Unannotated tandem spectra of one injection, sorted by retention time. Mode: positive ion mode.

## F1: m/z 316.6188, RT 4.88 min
strong (>30%): 149.060 282.091
medium (5-30%): 148.992 150.035 150.065 163.112 180.076 191.078 203.049 216.962 229.090 240.041 242.883 247.081 251.089 254.931 266.084 268.098 273.067 275.073 278.943 281.066 282.030 284.194 284.808 291.104 294.107 305.093

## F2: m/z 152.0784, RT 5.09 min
strong (>30%): 100.043 129.063 138.069 152.076
medium (5-30%): 97.992 100.019 110.015 118.036 124.005 128.019 131.001 138.025 145.077 147.145

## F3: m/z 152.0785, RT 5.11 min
strong (>30%): 129.060 138.071 152.077
medium (5-30%): 105.000 110.081 132.074 133.058 134.065 137.018 138.024 140.003 140.994 141.070 146.023 146.816 147.027

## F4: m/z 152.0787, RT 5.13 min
strong (>30%): 114.038 127.986 128.020 129.061 140.023 150.072
medium (5-30%): 97.064 97.988 108.038 125.074 134.061 149.965

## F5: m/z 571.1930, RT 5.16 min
strong (>30%): 571.198
medium (5-30%): 355.098 478.039 525.151 553.211
weak (<5%): 227.140 251.026 265.158 289.051 298.073 317.006 339.123 340.054 370.102 372.903 389.843 395.482 423.502 458.096 459.867 477.832 520.751 527.131 550.826 552.258 553.178 554.183 562.742

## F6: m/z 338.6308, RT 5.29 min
strong (>30%): 98.976 116.986 216.114 225.087 234.093 337.106
medium (5-30%): 107.086 134.998 135.079 140.000 145.064 153.006 155.054 158.013 176.022 178.069 187.108 191.084 229.098 238.102 242.086 243.100 252.105 256.094 259.111 265.087 273.114 295.102

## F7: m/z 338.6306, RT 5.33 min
strong (>30%): 234.092 337.101
medium (5-30%): 95.044 98.972 116.987 121.059 134.997 135.081 140.000 158.012 159.116 176.021 196.094 202.087 205.096 212.100 216.112 216.129 221.101 225.091 229.097 243.084 259.107 282.111 291.089 314.153 315.824 316.122

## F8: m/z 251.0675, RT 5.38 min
strong (>30%): 251.067
weak (<5%): 217.097

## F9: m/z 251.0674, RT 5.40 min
strong (>30%): 251.067
weak (<5%): 134.060

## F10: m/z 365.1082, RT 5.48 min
strong (>30%): 365.109
medium (5-30%): 175.039 211.074 213.056 229.085 249.051 291.061 309.071
weak (<5%): 165.071 182.075 183.083 185.061 187.042 209.061 212.073 214.060 221.050 227.070 230.050 231.041 237.011 241.048 250.071 265.043 271.051 289.061 356.100 358.092

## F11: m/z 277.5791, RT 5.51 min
strong (>30%): 266.070 275.075
medium (5-30%): 152.030 155.087 175.037 185.061 193.050 211.075 213.059 229.087 248.055 257.065 258.073 276.073
weak (<5%): 170.041 178.021 187.042 200.051 234.953 239.053 256.032 257.276 258.178 265.051 266.275 267.069 269.042 275.280

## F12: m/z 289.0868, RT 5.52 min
strong (>30%): 266.071 275.075
medium (5-30%): 155.084 161.035 175.039 187.038 213.055 229.087 248.061 251.068 257.063 267.069 276.078 285.043
weak (<5%): 152.060 159.045 165.067 170.043 176.044 183.079 211.074 227.066 229.042 269.077 275.027 278.061 284.076 287.087

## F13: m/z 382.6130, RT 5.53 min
strong (>30%): 266.070 275.075 371.106 380.111
medium (5-30%): 183.078 211.073 229.085 248.057 257.065 276.080 285.044 303.053 304.060 362.098 372.105
weak (<5%): 143.024 167.081 175.033 185.058 187.038 214.027 259.068 266.019 286.042 313.143 322.067 362.299 362.655

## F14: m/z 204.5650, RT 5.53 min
strong (>30%): 150.008 160.015 161.035 170.039 179.045 192.038 193.054
medium (5-30%): 93.065 114.847 119.084 139.989 142.993 144.993 148.967 149.007 155.087 161.132 161.197 169.026 171.042 171.980 172.025 177.107 178.104 182.991 185.065 197.982 199.075

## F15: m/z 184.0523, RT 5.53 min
strong (>30%): 161.037 170.042 179.048
medium (5-30%): 128.061 152.031 159.969 161.012 165.068 172.037 173.045 177.976 181.041 182.051
weak (<5%): 84.964 130.073 141.956 149.018 161.166 167.037 172.092 173.101 179.139 180.962

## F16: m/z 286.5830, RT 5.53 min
strong (>30%): 266.070 275.075
medium (5-30%): 175.041 179.048 211.075 213.057 229.084 230.084 248.058 257.062 273.068 278.075 285.041
weak (<5%): 131.048 152.032 155.084 185.060 187.038 196.046 201.052 214.066 233.975 257.098 266.154 266.194 266.313 268.061 274.053

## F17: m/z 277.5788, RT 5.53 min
strong (>30%): 266.072 275.077
medium (5-30%): 193.044 211.076 213.055 234.949 246.050 252.962 257.069 263.020 275.029 276.078
weak (<5%): 83.067 105.075 118.000 155.087 161.033 161.208 175.040 179.048 185.063 187.040 199.943 229.085 230.080 248.059 267.082 269.075

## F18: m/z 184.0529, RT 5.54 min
strong (>30%): 161.036 170.041
medium (5-30%): 136.938 141.958 152.030 155.082 159.969 161.097 162.039 172.036 174.973 179.047 182.049 184.054
weak (<5%): 84.959 113.963 115.056 124.035 125.991 128.061 142.043 144.016 156.106 157.065 171.043 173.108 175.876 177.980

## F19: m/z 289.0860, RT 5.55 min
strong (>30%): 229.085 266.070 275.075
medium (5-30%): 155.087 170.041 175.037 211.075 230.090 242.998 251.067 257.065 267.073 269.073 276.076 285.043 287.086
weak (<5%): 152.029 161.041 165.074 187.038 213.051 214.054 239.041 248.062 258.070 277.078 278.083 289.083

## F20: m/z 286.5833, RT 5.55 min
strong (>30%): 229.086 257.068 266.069 275.075
medium (5-30%): 152.031 168.059 175.037 182.090 188.081 192.022 196.117 211.078 213.054 227.067 230.084 243.110 245.044 247.909 255.019 257.040 258.065 269.075 275.044 283.024 285.040
weak (<5%): 113.036 151.072 170.040

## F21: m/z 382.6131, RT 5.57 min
strong (>30%): 266.073 303.053 371.106 380.109
medium (5-30%): 131.052 161.036 175.039 229.090 248.059 249.047 257.067 266.281 275.078 285.038 286.014 286.846 306.043 321.066 351.064 362.096 371.039 372.109 381.099
weak (<5%): 187.035 211.071 266.041 278.067 305.081

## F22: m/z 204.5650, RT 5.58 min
strong (>30%): 160.016 161.038 169.067 192.040 193.058
medium (5-30%): 109.100 110.095 131.975 133.105 139.985 140.994 146.962 148.124 157.062 161.136 169.029 170.035 172.029 173.025 176.145 182.058 183.033 184.965 191.054 195.059 199.076 202.057 203.047

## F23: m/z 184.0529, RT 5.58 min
strong (>30%): 152.033 161.036 170.042 179.046 182.050
medium (5-30%): 113.960 128.074 133.043 134.020 141.960 142.989 143.031 152.007 155.086 157.069 159.969 161.969 169.965 170.010 170.117 180.046 182.202 184.051

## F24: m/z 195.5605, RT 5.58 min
strong (>30%): 161.037 170.041 179.047 193.057
medium (5-30%): 128.062 129.068 133.039 152.032 161.207 165.064 170.199 171.041 182.052 184.051
weak (<5%): 124.041 132.035 134.044 135.040 143.023 152.155 161.127 163.033 165.034 173.044 174.965 183.084 184.108 191.051

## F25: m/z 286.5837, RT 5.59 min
strong (>30%): 229.087 266.072 275.076
medium (5-30%): 119.052 121.065 154.078 161.035 169.059 170.038 183.078 196.056 211.076 223.051 239.222 245.013 257.066 264.816 266.248 266.818 274.078 274.965 275.234 277.064 277.787 281.036
weak (<5%): 129.087 151.004 175.040

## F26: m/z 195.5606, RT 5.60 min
strong (>30%): 161.037 170.042 179.046 193.054
medium (5-30%): 133.042 152.029 155.058 161.163 171.046 173.046 174.975 175.050 182.050 184.053
weak (<5%): 124.034 133.065 135.037 140.057 142.032 142.046 147.040 161.115 171.080 172.956 173.196 186.114 186.918 191.013

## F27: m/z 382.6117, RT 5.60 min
strong (>30%): 266.065 275.077 371.106 380.110
medium (5-30%): 150.025 152.029 153.068 175.029 183.079 207.063 208.120 211.076 229.087 243.010 248.063 257.020 257.062 258.058 273.112 276.076 285.036 303.053 321.065 339.026 359.080 362.102 371.344 372.105

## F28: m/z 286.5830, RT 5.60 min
strong (>30%): 257.067 266.075 275.077
medium (5-30%): 134.016 152.063 170.042 187.041 205.047 211.080 213.065 215.073 217.014 219.773 224.029 229.090 234.082 238.062 243.236 248.061 248.225 259.074 271.160 271.915 273.030 274.055 277.814 279.720 285.071

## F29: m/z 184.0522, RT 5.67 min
strong (>30%): 105.033 152.031 161.035 170.040 179.043 182.046
medium (5-30%): 97.969 101.948 113.961 114.944 115.030 116.980 124.019 133.041 134.992 141.961 142.957 143.019 143.992 153.062 155.084 159.966 163.034 165.054 172.973 177.052 181.044 181.901

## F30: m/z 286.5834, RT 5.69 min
strong (>30%): 229.086 266.069 275.074
medium (5-30%): 108.070 114.033 153.041 161.030 161.063 173.098 175.040 185.068 211.925 237.045 242.026 244.064 245.069 248.296 251.051 256.122 257.068 265.197 265.775 267.166 273.072 276.059 277.785 284.080 285.043

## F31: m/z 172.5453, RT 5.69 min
strong (>30%): 150.013 170.044
medium (5-30%): 84.954 90.906 105.009 105.032 122.036 132.005 133.976 148.022 154.122 155.076 159.053 161.050 162.037 165.045 168.025

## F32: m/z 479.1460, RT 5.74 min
strong (>30%): 251.067 269.076 477.188
medium (5-30%): 132.082 220.113 238.123 252.071 270.082 371.108 380.111
weak (<5%): 120.082 179.000 229.086 240.096 249.190 250.996 253.070 266.069 272.032 272.102 285.043 292.094 360.158 361.171 369.315 437.151 472.887 475.817

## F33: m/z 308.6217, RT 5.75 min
strong (>30%): 234.090 243.101 252.104 275.072
medium (5-30%): 97.995 105.035 131.054 146.998 175.035 176.086 181.076 188.024 189.995 208.079 216.067 221.093 229.102 240.099 255.106 257.065 259.062 265.096 266.066 267.088 287.080 290.893 291.193 303.056

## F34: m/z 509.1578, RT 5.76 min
strong (>30%): 251.066 281.078
medium (5-30%): 269.079 282.081 299.087 401.114
weak (<5%): 210.064 223.066 229.086 249.182 250.124 252.071 253.082 259.046 259.094 283.089 288.088 290.084 300.088 303.054 322.108 386.109 393.111 394.839 410.126 475.278 506.149 509.160

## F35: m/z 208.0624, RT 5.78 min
strong (>30%): 185.047 194.053 208.065
medium (5-30%): 125.987 128.065 131.024 146.032 152.025 153.117 154.047 156.021 162.023 167.034 169.033 170.025 176.048
weak (<5%): 84.959 144.056 145.019 152.954 165.105 174.987 182.985 195.037 197.041 198.071 200.026 202.983

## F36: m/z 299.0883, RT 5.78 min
strong (>30%): 171.109 173.048 193.844 197.096 199.110 228.014 229.053 243.068 262.063 281.074 288.085 297.107 299.092
medium (5-30%): 80.948 155.061 155.085 158.072 184.085 198.061 200.068 203.001 224.051 243.213 275.258 279.063 286.017 286.073 297.238

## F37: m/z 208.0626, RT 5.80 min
strong (>30%): 185.047
medium (5-30%): 115.003 143.995 154.025 176.045 176.980 189.810 194.052 199.072 206.060 208.064
weak (<5%): 84.960 115.053 125.985 142.076 146.962 152.009 154.010 154.072 159.187 167.044 176.013 178.112 183.079 185.003 185.238 197.043 200.046

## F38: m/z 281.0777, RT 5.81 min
strong (>30%): 281.078
medium (5-30%): 168.079 180.079 181.088 196.113 266.153
weak (<5%): 83.085 121.097 125.096 156.074 159.992 167.070 183.109 194.950 211.073 224.108 229.083 238.037 238.155 241.100 245.939 248.146 251.126 257.097 258.080 259.096 266.043 268.906

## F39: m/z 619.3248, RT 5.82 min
strong (>30%): 361.235
medium (5-30%): 125.058 181.089 259.165 281.078 362.236
weak (<5%): 169.102 181.169 196.111 266.158 270.106 281.048 285.032 303.047 306.154 333.210 337.102 363.246 365.126 400.136 401.117 459.987 503.692 504.181 506.147 507.551 544.055 573.159

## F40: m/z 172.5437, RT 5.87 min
strong (>30%): 150.014 161.036
medium (5-30%): 84.958 120.977 122.023 131.999 143.029 149.011 149.944 151.017 152.027 156.042 159.048 168.024 169.060 170.041

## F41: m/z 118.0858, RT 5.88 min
strong (>30%): 118.086
medium (5-30%): 90.049

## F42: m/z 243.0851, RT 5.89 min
strong (>30%): 97.990 131.053 131.972 175.039 187.039 203.072 227.070
medium (5-30%): 113.956 116.000 128.065 129.064 132.055 146.059 153.073 154.996 158.034 171.083 173.099 181.042 185.057 215.064 217.088 219.013 219.085 220.064 229.083 229.970 232.076

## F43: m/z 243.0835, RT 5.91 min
strong (>30%): 175.038 227.070
medium (5-30%): 109.100 113.963 131.041 131.972 133.981 140.988 141.063 143.085 147.044 153.075 159.044 160.052 171.081 173.057 187.035 189.056 197.059 197.945 199.063 200.094 201.054 211.062 227.139 232.075 235.069 241.081

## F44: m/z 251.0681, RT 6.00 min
strong (>30%): 251.065
medium (5-30%): 134.943 140.143 159.070 159.115 169.086 195.051 203.914 203.950 218.069 221.920 232.925 234.955
weak (<5%): 176.938

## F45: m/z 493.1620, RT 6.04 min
strong (>30%): 265.083
medium (5-30%): 189.056 229.067 251.064 252.073 262.076 266.085 271.081 272.096 273.080 280.085 289.093 376.121 383.130 384.136 385.144 392.127
weak (<5%): 211.077 225.091 249.179 253.055 254.086 267.117 317.069 319.106 331.783 332.121 372.122

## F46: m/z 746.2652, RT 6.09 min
strong (>30%): 262.075 265.083 280.086 392.127 504.169 504.672
medium (5-30%): 259.096 266.086 271.081 289.090 317.068 383.122 393.133 485.174 485.672 505.172 505.671 507.182 512.164
weak (<5%): 210.069 225.090 263.076 281.085 384.126 391.122 400.129 512.666 513.176

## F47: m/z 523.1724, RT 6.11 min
strong (>30%): 265.083
medium (5-30%): 266.086 281.078 299.089
weak (<5%): 259.097 260.100 261.101 267.088 279.077 282.082 283.089 288.083 296.081 391.120 399.119 400.126 408.122

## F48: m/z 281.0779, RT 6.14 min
strong (>30%): 281.078
weak (<5%): 115.028 122.839 143.086 146.040 148.120 175.039 177.040 183.131 185.096 186.207 188.969 190.060 191.789 196.108 211.055 234.091 236.263 238.122 240.266 245.011 250.079 251.115 262.074 263.177 268.140

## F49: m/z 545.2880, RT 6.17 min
strong (>30%): 243.170 265.083 303.191
medium (5-30%): 81.030 141.054 163.146 203.180 244.177 266.087 304.195 393.088
weak (<5%): 81.070 83.009 95.087 107.085 148.121 259.098 283.085 284.197 292.130 302.939 305.195 337.172 344.213 359.081 395.485 402.190 510.012

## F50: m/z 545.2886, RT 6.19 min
strong (>30%): 243.173 303.191 304.197
medium (5-30%): 80.949 81.033 81.073 121.102 125.139 141.049 177.057 232.933 243.099 244.175 265.084 266.080 303.047 317.150 323.029 335.360 405.102 405.220 430.845 507.502 510.002 518.503 542.171 543.164 543.210

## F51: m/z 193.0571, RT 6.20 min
strong (>30%): 152.038 161.033 170.039 179.046 183.081 193.059
medium (5-30%): 117.997 132.034 135.041 135.148 141.038 149.014 159.042 168.057 171.035 172.012 179.025 179.824 180.047 180.852 181.899 182.897 184.054

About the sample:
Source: Citrus sinensis
MS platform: maXis 4G
Study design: Citrus trees in groves affected by huanglongbing (HLB, citrus greening) were sampled for leaves, roots and budwood, and extracted with ethanol for untargeted metabolomics. The design compares tissues and disease ratings across rootstocks, scions and groves.
Preparation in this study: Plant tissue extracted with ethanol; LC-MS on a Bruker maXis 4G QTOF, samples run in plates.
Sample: genotype: rootstock: Sour Orange; material: Roots; strain: Parson Brown; health: Sick; hlb disease rating: 3.5
Data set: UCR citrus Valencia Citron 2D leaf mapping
